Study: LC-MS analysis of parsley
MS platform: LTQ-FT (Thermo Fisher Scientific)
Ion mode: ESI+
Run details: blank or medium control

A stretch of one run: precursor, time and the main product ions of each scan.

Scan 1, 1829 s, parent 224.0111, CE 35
strong (>30%): 182.9236
medium (5-30%): 207.0714 153.0169 208.1501 200.9118 151.9413 165.0349 206.2173
weak (<5%): 145.0198

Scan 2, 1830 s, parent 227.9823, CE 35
strong (>30%): 186.9560

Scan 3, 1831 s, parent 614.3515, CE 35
strong (>30%): 589.7714 572.7464 605.2366 588.5823 595.9371 586.6331
medium (5-30%): 481.9581 480.1475 558.2451 428.2743 545.0460

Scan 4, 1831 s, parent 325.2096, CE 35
strong (>30%): 269.1568 268.1692

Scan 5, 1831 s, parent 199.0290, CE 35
strong (>30%): 157.9234
medium (5-30%): 83.0073 97.0325 68.9665 80.9908 95.0686 111.0803 121.0840 106.9543 93.0100 113.9869 86.0056 125.1303 128.0782 79.0311 72.0605 100.1015 98.0531
weak (<5%): 108.9925 181.0497 135.0580 67.0433 84.0125 180.2093

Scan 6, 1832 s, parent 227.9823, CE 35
strong (>30%): 186.9695

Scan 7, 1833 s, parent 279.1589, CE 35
strong (>30%): 204.8743 167.0248 149.0422
medium (5-30%): 238.0121 261.1401 235.1351

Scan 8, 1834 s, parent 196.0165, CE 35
strong (>30%): 137.9940 154.9579
medium (5-30%): 139.0758 152.0489 151.0648
weak (<5%): 163.1364 178.0143

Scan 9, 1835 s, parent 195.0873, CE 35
strong (>30%): 137.9645
medium (5-30%): 177.1400 151.0445 132.9538 88.9641

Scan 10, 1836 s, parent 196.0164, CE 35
strong (>30%): 138.0138 154.9543
medium (5-30%): 139.0761 177.9373 151.0982
weak (<5%): 152.0211 89.0586 172.9390

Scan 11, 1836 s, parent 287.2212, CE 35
strong (>30%): 245.8864 269.1090
medium (5-30%): 225.0159 268.2499 223.0481 278.0875 269.8388 199.0981 259.2291 186.8514 212.9382 244.7437 125.0154 231.2541 117.1374 243.8889 162.9875 111.0129 251.2624 218.2317
weak (<5%): 119.0946 143.1298

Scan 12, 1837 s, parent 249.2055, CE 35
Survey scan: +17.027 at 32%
strong (>30%): 173.1223 114.9319
medium (5-30%): 230.9913 116.9820 175.0030 100.9416
weak (<5%): 193.0555 208.0137 203.0309

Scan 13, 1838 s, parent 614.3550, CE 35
strong (>30%): 595.9514 572.6547 598.0675 578.9692 356.3269 584.0717 588.5444 568.2292
medium (5-30%): 596.7991 479.5767 577.6379 221.1840 589.5361 540.2448

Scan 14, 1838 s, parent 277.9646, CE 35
strong (>30%): 235.1487 237.0647
medium (5-30%): 260.0170 259.2038 183.9468 254.7954

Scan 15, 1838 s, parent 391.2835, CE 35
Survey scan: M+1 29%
strong (>30%): 148.9195 150.0197 350.9082
medium (5-30%): 280.0094 166.8965 302.9417 352.2084 348.8478 347.1940 278.8798 295.7600 374.9851 353.9524 168.0121 373.9680 260.9579
weak (<5%): 358.9714 377.9073 357.2515

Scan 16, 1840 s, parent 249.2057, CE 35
strong (>30%): 173.0089 114.9051
medium (5-30%): 231.0803 116.9810 101.0321 174.9554
weak (<5%): 193.1501

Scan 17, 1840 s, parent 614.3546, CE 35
strong (>30%): 484.0798 595.9694 567.6230 591.6511 361.3766 551.2087 523.1552 524.5389
medium (5-30%): 577.0687 354.7327 597.5948 562.7955 586.7387 594.7602 335.7676 476.8259 521.8578 481.2035 578.0005 569.6265

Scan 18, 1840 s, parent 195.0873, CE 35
strong (>30%): 138.0204
medium (5-30%): 133.0535 88.9749 151.0756
weak (<5%): 176.9533 153.9774 110.0968

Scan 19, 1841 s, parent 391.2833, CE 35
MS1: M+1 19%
strong (>30%): 149.0764 150.0527 279.9486 279.0037
medium (5-30%): 351.1205 374.4458 166.8638 370.3195 302.8809 359.9485 312.8672 327.0373 314.3002 277.9300
weak (<5%): 288.3136 262.3030

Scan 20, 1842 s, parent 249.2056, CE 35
strong (>30%): 173.0150
medium (5-30%): 115.0211 231.0401 117.0866 174.8931 193.1864 207.9774
weak (<5%): 100.8613

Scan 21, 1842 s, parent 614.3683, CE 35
strong (>30%): 573.0766 567.9273 552.8520 595.9141 438.3941 503.7259 534.8431 606.1193
medium (5-30%): 581.9467 588.9533 543.9057 510.3085 592.0779 598.8555 546.6513 506.5335 558.8998
weak (<5%): 535.4807

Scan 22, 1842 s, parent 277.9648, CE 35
strong (>30%): 235.1886 236.7543
medium (5-30%): 259.9987 259.2012 231.2000 260.7377
weak (<5%): 234.1962 262.1146

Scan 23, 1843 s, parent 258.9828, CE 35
strong (>30%): 218.0344
medium (5-30%): 241.1487
weak (<5%): 129.0362

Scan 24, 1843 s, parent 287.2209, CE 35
strong (>30%): 245.8731
medium (5-30%): 270.1012 224.9164 199.0830 259.2142 250.7828 223.0103 272.8843 171.8101 227.0644 187.1106 231.2921 270.7886 259.9547 111.0852 189.0768
weak (<5%): 125.0420 148.1119 156.0447 160.1393

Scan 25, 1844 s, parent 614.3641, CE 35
strong (>30%): 591.7241 567.8898 595.9171 575.6404 498.7810 221.1513
medium (5-30%): 411.2570 358.0525 552.7698 572.6702 373.2821 568.9756 524.8203 550.9843 580.5963 578.0263 596.7014 554.9650 582.9362 536.5643

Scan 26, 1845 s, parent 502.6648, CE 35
strong (>30%): 493.5359 421.1246 486.6985 485.4698 425.3208 494.4678 356.3091 455.8818 445.8477 466.8324
medium (5-30%): 406.2947 177.0928 488.0237 450.9071 458.1313 415.0319 477.0030

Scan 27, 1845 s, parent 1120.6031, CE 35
strong (>30%): 990.3004 1105.7146 758.1198
medium (5-30%): 889.9988

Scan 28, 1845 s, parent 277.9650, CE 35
strong (>30%): 235.2549 236.2676 237.0922
medium (5-30%): 260.2398
weak (<5%): 193.2124

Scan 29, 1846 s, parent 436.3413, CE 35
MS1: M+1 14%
strong (>30%): 391.1223

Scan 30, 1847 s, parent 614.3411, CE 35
strong (>30%): 567.7341 574.6780 289.1237 440.2841 496.3568 596.1140 590.4591 599.5340 573.4106 598.6631 585.6275
medium (5-30%): 587.6697 578.2908 357.1448 597.3537 570.6885 571.6385 576.4263

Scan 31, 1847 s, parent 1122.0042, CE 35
strong (>30%): 990.1028 878.1791 890.1000
medium (5-30%): 991.1725 777.9600 678.2643 858.1786 890.8784 646.3910
weak (<5%): 790.3607 766.0526

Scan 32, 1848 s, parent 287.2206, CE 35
strong (>30%): 269.2043 246.0086 225.0530 259.1653 227.1571
medium (5-30%): 203.0006 277.8574 246.9033 270.0222 199.0572 223.1210 260.1100 244.0327 195.1350 174.8589 211.1808 241.1277 263.9124 215.1888 232.1474 276.9726
weak (<5%): 188.9205 212.8890 206.9283

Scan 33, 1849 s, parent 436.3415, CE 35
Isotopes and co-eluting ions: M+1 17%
strong (>30%): 390.9989
medium (5-30%): 390.1919
weak (<5%): 394.8664 427.2514

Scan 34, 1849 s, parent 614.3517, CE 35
strong (>30%): 596.8819 595.7071 475.0123 462.6985
medium (5-30%): 482.0654 558.7564 567.7093 591.9188 586.7025 606.2280 577.8043 597.6034

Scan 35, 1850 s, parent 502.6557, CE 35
strong (>30%): 467.3157 456.4753 485.1697 442.7608 477.4884
medium (5-30%): 448.3629 460.3790 257.7234 492.7980 336.1751 483.9743 479.0744 462.0043 440.9488 461.0708

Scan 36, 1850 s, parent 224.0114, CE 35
strong (>30%): 182.9513
medium (5-30%): 207.1642 153.0465 206.1253 208.1798 178.0959 200.9387 209.8988 205.1497 196.1776 151.9384 165.0635

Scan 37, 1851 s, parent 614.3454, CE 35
strong (>30%): 596.5521 543.2667 584.9251 597.4079 572.9002
medium (5-30%): 485.9970 591.4240 558.9047 590.2037 586.9365 568.2234 568.9477 520.4009 571.6932 437.3917 476.1412 409.0140

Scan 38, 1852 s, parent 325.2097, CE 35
strong (>30%): 269.1683 268.1341

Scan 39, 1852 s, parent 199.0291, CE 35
strong (>30%): 157.9998
medium (5-30%): 83.0630 96.9724 111.1045 81.0477 120.9601 107.1287 94.9826 69.0217 100.0224 93.0780 114.1422 181.0831 72.0240 86.0166 66.9948 128.1304 78.9692 125.0602 163.1657 70.9710
weak (<5%): 180.1843

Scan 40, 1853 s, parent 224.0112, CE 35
strong (>30%): 182.9543
medium (5-30%): 153.1990 207.1579 208.1668 200.8396 152.1495 206.2033
weak (<5%): 196.1803

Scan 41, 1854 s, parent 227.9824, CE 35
strong (>30%): 186.8894

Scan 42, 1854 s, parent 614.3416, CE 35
strong (>30%): 597.2030 595.9855 591.4894 604.8538 572.8742 589.8096
medium (5-30%): 500.1004 438.1642 427.7734 578.7700 250.0132 569.9540 574.7499 281.1660 597.8678 518.3116 394.8093 567.9284 542.3510 568.8025

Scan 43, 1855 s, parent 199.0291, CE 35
strong (>30%): 157.9528
medium (5-30%): 96.8760 83.0669 111.0568 107.0210 92.9841 94.9968 121.0985 68.9601 80.9716 100.0727 113.9918 181.1751 78.9207 86.0099 109.0368 135.0962
weak (<5%): 71.9943 128.1341 67.0242 139.0296 98.0777

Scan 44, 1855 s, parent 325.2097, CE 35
strong (>30%): 269.2239 268.1499

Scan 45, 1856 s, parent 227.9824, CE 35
strong (>30%): 186.9450

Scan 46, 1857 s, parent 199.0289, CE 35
strong (>30%): 157.9044
medium (5-30%): 96.9778 111.0333 107.0640 82.9710 95.0624 121.0043 80.9663 100.0142 93.0148 114.0986 68.9723 181.1821 128.0531 86.0087 79.0073 163.1896 67.0686 142.1193
weak (<5%): 125.1267 71.9522 70.9895 108.1083 97.9946

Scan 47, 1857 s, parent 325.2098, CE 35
strong (>30%): 269.2427 268.1833

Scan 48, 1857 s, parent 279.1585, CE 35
strong (>30%): 204.8589 149.0315
medium (5-30%): 166.9912 238.0076 260.9417

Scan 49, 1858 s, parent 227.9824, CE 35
strong (>30%): 186.9098

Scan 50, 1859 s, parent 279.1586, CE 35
strong (>30%): 204.9663 166.9420 149.0803
medium (5-30%): 237.2574 261.0316 238.0852 251.1113

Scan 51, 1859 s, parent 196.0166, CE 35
strong (>30%): 137.9720 154.9464
medium (5-30%): 139.0974 178.0452
